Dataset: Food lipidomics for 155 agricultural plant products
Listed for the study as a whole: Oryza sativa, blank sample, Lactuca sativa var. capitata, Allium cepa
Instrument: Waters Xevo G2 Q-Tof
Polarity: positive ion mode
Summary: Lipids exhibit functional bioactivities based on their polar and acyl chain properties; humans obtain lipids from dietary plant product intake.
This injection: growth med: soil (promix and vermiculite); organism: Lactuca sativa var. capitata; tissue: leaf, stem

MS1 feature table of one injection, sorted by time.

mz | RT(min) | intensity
683.6675 | 9.38 | 3.3e2
695.4502 | 9.38 | 2.9e2
780.7744 | 9.38 | 2.9e2
1330.2657 | 9.38 | 6.6e2
750.7087 | 9.38 | 6.4e2
968.8720 | 9.38 | 4.5e2
735.6735 | 9.38 | 4.1e2
908.6338 | 9.38 | 4.0e2
881.8354 | 9.38 | 4.0e2
683.6565 | 9.38 | 3.8e2
170.1284 | 9.39 | 1.1e3
736.6970 | 9.39 | 7.6e2
190.9593 | 9.39 | 7.5e2
1372.2706 | 9.39 | 6.0e2
723.6846 | 9.39 | 5.5e2
229.1943 | 9.39 | 3.1e2
1359.2856 | 9.39 | 1.0e3
690.5025 | 9.39 | 6.7e2
859.7990 | 9.39 | 5.6e2
562.5466 | 9.39 | 5.5e2
1035.8663 | 9.39 | 3.9e2
677.6188 | 9.39 | 3.7e2
695.4822 | 9.39 | 3.0e2
1365.2274 | 9.39 | 3.0e2
724.6740 | 9.39 | 2.9e2
147.9324 | 9.39 | 9.0e2
562.5321 | 9.39 | 7.8e2
990.9195 | 9.39 | 5.8e2
784.5427 | 9.39 | 4.2e2
861.8238 | 9.39 | 3.1e2
688.4813 | 9.39 | 2.9e2
756.5526 | 9.39 | 2.8e2
710.4767 | 9.40 | 4.4e2
425.7952 | 9.40 | 3.6e2
713.5033 | 9.40 | 3.2e2
413.7951 | 9.40 | 3.1e2
699.6132 | 9.40 | 4.3e2
804.7873 | 9.40 | 3.8e2
844.7830 | 9.40 | 3.4e2
715.5914 | 9.40 | 2.8e2
735.6962 | 9.41 | 5.3e2
663.6978 | 9.41 | 3.7e2
171.1484 | 9.41 | 3.4e2
723.6757 | 9.41 | 2.9e2
820.7813 | 9.41 | 9.5e2
1359.2546 | 9.41 | 9.1e2
722.6710 | 9.41 | 3.5e2
709.6641 | 9.41 | 3.4e2
756.5400 | 9.41 | 3.3e2
188.9578 | 9.42 | 7.4e2
149.0243 | 9.42 | 5.6e2
905.8390 | 9.42 | 5.2e2
804.7730 | 9.42 | 2.9e2
872.5770 | 9.42 | 1.0e3
691.5151 | 9.42 | 3.5e2
199.1659 | 9.42 | 3.2e2
155.1167 | 9.42 | 2.9e2
991.9434 | 9.43 | 7.0e2
1371.2745 | 9.43 | 6.7e2
682.6813 | 9.43 | 3.1e2
759.5726 | 9.43 | 3.1e2
682.6255 | 9.43 | 3.0e2
169.1362 | 9.43 | 7.2e2
696.6365 | 9.43 | 5.8e2
171.1531 | 9.43 | 4.5e2
139.1225 | 9.43 | 4.2e2
879.5609 | 9.43 | 3.0e2
1006.8926 | 9.43 | 8.1e2
873.5821 | 9.43 | 4.5e2
695.4706 | 9.43 | 4.3e2
784.5408 | 9.43 | 4.2e2
395.3697 | 9.43 | 3.4e2
780.5439 | 9.43 | 3.1e2
1007.8741 | 9.44 | 8.3e2
170.1243 | 9.44 | 7.9e2
859.8279 | 9.44 | 3.9e2
1080.8120 | 9.44 | 3.4e2
930.8624 | 9.44 | 3.3e2
1372.3009 | 9.44 | 3.3e2
149.9316 | 9.44 | 1.2e3
183.1476 | 9.45 | 4.2e2
980.8671 | 9.45 | 3.4e2
683.6434 | 9.45 | 3.3e2
147.9307 | 9.45 | 1.1e3
1007.8898 | 9.45 | 8.1e2
696.6628 | 9.45 | 7.5e2
537.4349 | 9.45 | 4.5e2
850.6117 | 9.45 | 3.4e2
716.5013 | 9.45 | 3.1e2
398.3882 | 9.46 | 1.0e3
690.5104 | 9.46 | 6.5e2
1360.3170 | 9.46 | 5.3e2
838.8317 | 9.46 | 5.1e2
758.5600 | 9.46 | 4.7e2
338.3419 | 9.46 | 3.2e2
981.8518 | 9.46 | 3.2e2
995.8551 | 9.46 | 3.0e2
188.9615 | 9.46 | 6.5e2
872.5587 | 9.46 | 5.1e2
820.7920 | 9.46 | 4.2e2
846.7951 | 9.46 | 3.2e2
839.8299 | 9.47 | 5.2e2
758.5979 | 9.47 | 3.0e2
562.5476 | 9.47 | 5.5e2
723.4775 | 9.47 | 3.6e2
756.5545 | 9.47 | 3.4e2
190.9569 | 9.48 | 8.9e2
994.8485 | 9.48 | 4.4e2
279.1604 | 9.48 | 4.3e2
990.9509 | 9.48 | 4.0e2
872.8388 | 9.48 | 3.9e2
327.2981 | 9.48 | 3.5e2
199.1679 | 9.48 | 3.4e2
714.5006 | 9.48 | 8.5e2
766.6376 | 9.48 | 4.5e2
930.8418 | 9.48 | 3.8e2
784.5440 | 9.48 | 2.9e2
893.5179 | 9.49 | 6.3e2
892.5464 | 9.49 | 6.0e2
833.8007 | 9.49 | 3.4e2
563.5475 | 9.49 | 2.9e2
858.8321 | 9.49 | 2.9e2
832.8172 | 9.49 | 6.0e2
871.8480 | 9.49 | 4.6e2
170.1249 | 9.50 | 9.1e2
907.6431 | 9.50 | 7.9e2
846.8172 | 9.50 | 5.2e2
856.8018 | 9.50 | 4.3e2
183.1486 | 9.50 | 4.0e2
710.4813 | 9.50 | 3.4e2
427.3727 | 9.50 | 3.0e2
562.5348 | 9.50 | 7.6e2
872.5960 | 9.50 | 7.5e2
823.7394 | 9.50 | 5.6e2
395.3721 | 9.50 | 3.9e2
139.1217 | 9.50 | 3.8e2
241.1988 | 9.50 | 2.9e2
909.6554 | 9.51 | 1.3e3
908.6325 | 9.51 | 5.4e2
872.5759 | 9.51 | 7.3e2
871.8115 | 9.51 | 6.2e2
894.5439 | 9.51 | 5.1e2
844.7893 | 9.51 | 3.8e2
450.3506 | 9.51 | 3.6e2
410.3930 | 9.51 | 2.9e2
409.3785 | 9.52 | 1.2e3
391.2868 | 9.52 | 1.1e3
823.7270 | 9.53 | 6.8e2
563.5343 | 9.53 | 5.1e2
874.8393 | 9.53 | 4.3e2
171.1466 | 9.53 | 3.1e2
845.7804 | 9.53 | 3.4e2
847.8101 | 9.53 | 3.2e2
831.7927 | 9.54 | 1.5e3
823.7022 | 9.54 | 9.0e2
147.9348 | 9.54 | 7.3e2
129.0999 | 9.54 | 5.7e2
177.1646 | 9.54 | 3.8e2
537.4367 | 9.54 | 7.4e2
715.5025 | 9.54 | 4.3e2
410.3858 | 9.54 | 3.5e2
167.0343 | 9.54 | 3.0e2
536.4420 | 9.55 | 1.1e3
888.8193 | 9.55 | 5.7e2
463.4444 | 9.55 | 4.9e2
327.3058 | 9.55 | 3.1e2
690.4993 | 9.55 | 5.4e2
190.9493 | 9.55 | 5.1e2
149.9246 | 9.55 | 3.9e2
713.4970 | 9.55 | 3.9e2
758.5879 | 9.55 | 3.9e2
563.5403 | 9.55 | 3.3e2
128.1073 | 9.56 | 3.0e2
429.3781 | 9.56 | 2.9e2
780.5539 | 9.56 | 4.4e2
207.1607 | 9.56 | 3.9e2
930.8536 | 9.57 | 3.0e2
846.7938 | 9.57 | 2.9e2
982.8689 | 9.57 | 4.9e2
759.5664 | 9.57 | 3.4e2
832.7826 | 9.57 | 3.4e2
183.1501 | 9.57 | 3.1e2
537.4503 | 9.57 | 3.0e2
893.5403 | 9.58 | 8.2e2
820.7874 | 9.58 | 7.1e2
958.8672 | 9.58 | 3.6e2
190.9618 | 9.58 | 6.6e2
907.6377 | 9.58 | 3.6e2
188.9583 | 9.59 | 9.4e2
688.4842 | 9.59 | 3.8e2
155.1158 | 9.59 | 3.3e2
139.1226 | 9.59 | 3.0e2
149.9311 | 9.59 | 8.8e2
279.1558 | 9.59 | 4.6e2
956.8567 | 9.60 | 1.3e3
391.2808 | 9.60 | 1.5e3
1007.8989 | 9.60 | 1.4e3
190.9579 | 9.60 | 9.5e2
712.4927 | 9.60 | 3.7e2
872.5749 | 9.61 | 1.1e3
536.4351 | 9.61 | 1.0e3
209.0826 | 9.61 | 2.9e2
170.1290 | 9.61 | 1.1e3
729.9752 | 9.61 | 7.7e2
861.7911 | 9.61 | 3.3e2
892.5387 | 9.61 | 3.3e2
756.5400 | 9.62 | 7.6e2
149.0215 | 9.62 | 1.2e3
151.1220 | 9.62 | 4.9e2
1008.9216 | 9.62 | 4.7e2
898.8360 | 9.62 | 3.5e2
956.8689 | 9.63 | 7.9e2
729.9860 | 9.63 | 6.1e2
899.8315 | 9.63 | 7.2e2
729.4650 | 9.63 | 4.4e2
425.7967 | 9.63 | 3.2e2
147.9312 | 9.64 | 9.2e2
190.9554 | 9.64 | 8.4e2
714.4866 | 9.64 | 7.4e2
690.5000 | 9.64 | 6.8e2
930.8395 | 9.64 | 3.4e2
873.6016 | 9.64 | 3.2e2
689.6928 | 9.64 | 2.8e2
747.6092 | 9.64 | 6.5e2
696.6597 | 9.64 | 6.3e2
714.5152 | 9.64 | 5.1e2
892.5186 | 9.64 | 3.6e2
716.5078 | 9.64 | 2.8e2
759.5748 | 9.64 | 2.8e2
748.6019 | 9.64 | 7.0e2
129.0999 | 9.64 | 5.8e2
537.4365 | 9.64 | 5.5e2
409.3762 | 9.64 | 5.1e2
894.5471 | 9.64 | 5.1e2
730.9674 | 9.65 | 7.5e2
897.8381 | 9.65 | 4.4e2
430.3746 | 9.65 | 3.5e2
1062.7767 | 9.65 | 3.4e2
1459.9724 | 9.65 | 3.2e2
715.4974 | 9.65 | 3.0e2
1064.9176 | 9.66 | 7.5e2
883.8229 | 9.66 | 6.6e2
167.0347 | 9.66 | 4.5e2
898.8653 | 9.66 | 2.9e2
1460.9494 | 9.67 | 4.5e2
730.4664 | 9.67 | 3.4e2
882.8339 | 9.68 | 1.2e3
748.6133 | 9.68 | 1.1e3
429.3755 | 9.68 | 6.5e2
537.4451 | 9.68 | 4.7e2
923.8362 | 9.68 | 3.4e2
1025.8330 | 9.69 | 8.5e2
1136.9560 | 9.69 | 5.4e2
1034.9077 | 9.70 | 4.8e2
782.5713 | 9.70 | 3.3e2
873.5780 | 9.70 | 3.2e2
1048.9098 | 9.71 | 1.0e3
1064.9380 | 9.71 | 6.6e2
1091.8804 | 9.71 | 2.9e2
758.5776 | 9.72 | 3.8e2
1035.8984 | 9.72 | 3.1e2
1047.8856 | 9.73 | 9.2e2
1150.9896 | 9.73 | 4.3e2
908.8434 | 9.73 | 4.1e2
1024.8792 | 9.73 | 3.8e2
1050.9007 | 9.73 | 2.9e2
1041.8005 | 9.73 | 2.9e2
1111.7551 | 9.74 | 1.2e3
1026.8475 | 9.74 | 1.2e3
1109.7552 | 9.74 | 1.1e3
784.5390 | 9.74 | 3.8e2
1136.9923 | 9.74 | 3.3e2
1046.8998 | 9.75 | 7.8e2
1151.9673 | 9.75 | 3.8e2
745.0105 | 9.76 | 7.4e2
908.8044 | 9.76 | 6.2e2
425.8001 | 9.76 | 5.1e2
747.6262 | 9.76 | 6.5e2
1090.9220 | 9.76 | 5.3e2
1024.8993 | 9.76 | 3.8e2
1049.9172 | 9.77 | 9.7e2
1064.9243 | 9.77 | 5.3e2
1106.8953 | 9.77 | 4.9e2
714.5042 | 9.78 | 9.2e2
183.1513 | 9.78 | 3.8e2
1113.7441 | 9.78 | 3.7e2
983.8911 | 9.79 | 4.7e2
1429.9725 | 9.79 | 3.2e2
1105.9070 | 9.80 | 3.7e2
730.4731 | 9.81 | 4.3e2
1489.0383 | 9.81 | 3.6e2
1105.8636 | 9.81 | 3.6e2
1320.1627 | 9.81 | 3.0e2
536.4328 | 9.82 | 1.3e3
806.7897 | 9.82 | 1.3e3
1062.9311 | 9.82 | 8.1e2
170.1333 | 9.82 | 7.9e2
190.9618 | 9.82 | 5.0e2
639.6737 | 9.82 | 4.4e2
207.1633 | 9.82 | 3.5e2
170.1274 | 9.82 | 1.0e3
808.8013 | 9.82 | 8.7e2
1104.8835 | 9.82 | 5.9e2
782.5665 | 9.82 | 5.1e2
1062.8763 | 9.82 | 4.2e2
982.8598 | 9.82 | 3.9e2
1109.7533 | 9.82 | 3.6e2
872.5848 | 9.84 | 1.2e3
713.4909 | 9.84 | 5.3e2
714.5091 | 9.84 | 9.4e2
791.7898 | 9.84 | 6.4e2
1489.0116 | 9.84 | 4.8e2
729.9757 | 9.84 | 4.5e2
649.6837 | 9.84 | 4.2e2
871.5675 | 9.84 | 1.1e3
171.1483 | 9.84 | 7.2e2
808.8113 | 9.85 | 1.5e3
666.7085 | 9.85 | 1.2e3
791.7752 | 9.85 | 1.0e3
832.7984 | 9.85 | 5.8e2
744.5094 | 9.85 | 4.8e2
1427.9709 | 9.85 | 4.6e2
970.8755 | 9.85 | 4.3e2
894.5557 | 9.85 | 3.7e2
729.4606 | 9.85 | 3.7e2
847.8158 | 9.85 | 3.2e2
183.1518 | 9.85 | 2.9e2
893.5338 | 9.86 | 9.2e2
1046.8957 | 9.86 | 4.9e2
712.4990 | 9.86 | 4.4e2
1429.9662 | 9.86 | 3.7e2
209.0748 | 9.86 | 3.6e2
149.9329 | 9.86 | 1.0e3
536.4404 | 9.86 | 9.5e2
129.1026 | 9.86 | 5.2e2
849.8377 | 9.86 | 4.0e2
894.5367 | 9.87 | 5.2e2
575.5042 | 9.87 | 3.3e2
730.4787 | 9.87 | 3.1e2
832.8047 | 9.87 | 8.4e2
413.8000 | 9.87 | 3.6e2
743.9993 | 9.87 | 3.1e2
391.2829 | 9.88 | 1.4e3
792.7738 | 9.88 | 3.9e2
892.5118 | 9.88 | 3.4e2
714.4867 | 9.88 | 5.2e2
712.4861 | 9.88 | 4.5e2
1428.9708 | 9.88 | 3.5e2
397.3920 | 9.89 | 6.3e2
743.4961 | 9.89 | 3.2e2
932.8721 | 9.89 | 6.8e2
832.8152 | 9.89 | 6.1e2
893.5279 | 9.89 | 6.0e2
536.4535 | 9.89 | 4.8e2
807.7893 | 9.89 | 3.0e2
147.9320 | 9.90 | 1.2e3
149.0246 | 9.90 | 7.0e2
782.5672 | 9.90 | 3.4e2
156.1361 | 9.90 | 2.8e2
933.8626 | 9.90 | 5.3e2
537.4414 | 9.90 | 5.3e2
209.0769 | 9.90 | 3.4e2
866.8215 | 9.90 | 3.1e2
873.5602 | 9.91 | 7.9e2
1021.9199 | 9.91 | 5.2e2
155.1167 | 9.91 | 4.4e2
450.3596 | 9.91 | 3.2e2
872.5668 | 9.91 | 7.4e2
139.1242 | 9.91 | 4.2e2
397.3838 | 9.91 | 6.2e2
183.1471 | 9.91 | 3.8e2
729.9574 | 9.91 | 3.0e2
190.9590 | 9.92 | 9.9e2
948.6857 | 9.92 | 4.7e2
847.8056 | 9.92 | 3.3e2
151.1255 | 9.92 | 3.2e2
1057.0122 | 9.92 | 3.6e2
149.9311 | 9.93 | 9.4e2
910.8373 | 9.93 | 6.8e2
716.5151 | 9.93 | 5.7e2
932.8600 | 9.93 | 4.1e2
900.8493 | 9.93 | 6.0e2
899.8297 | 9.93 | 5.9e2
171.1446 | 9.93 | 5.3e2
425.7972 | 9.93 | 3.0e2
947.6659 | 9.94 | 6.4e2
782.5551 | 9.94 | 4.3e2
338.3394 | 9.94 | 3.5e2
712.5033 | 9.94 | 5.2e2
1056.9783 | 9.94 | 3.4e2
947.6543 | 9.94 | 3.1e2
170.1230 | 9.94 | 5.5e2
397.3905 | 9.94 | 4.4e2
207.1642 | 9.95 | 5.4e2
392.2874 | 9.95 | 5.3e2
695.4586 | 9.95 | 4.8e2
886.8648 | 9.95 | 3.2e2
198.1570 | 9.95 | 2.9e2
958.8677 | 9.95 | 3.9e2
156.1388 | 9.95 | 3.9e2
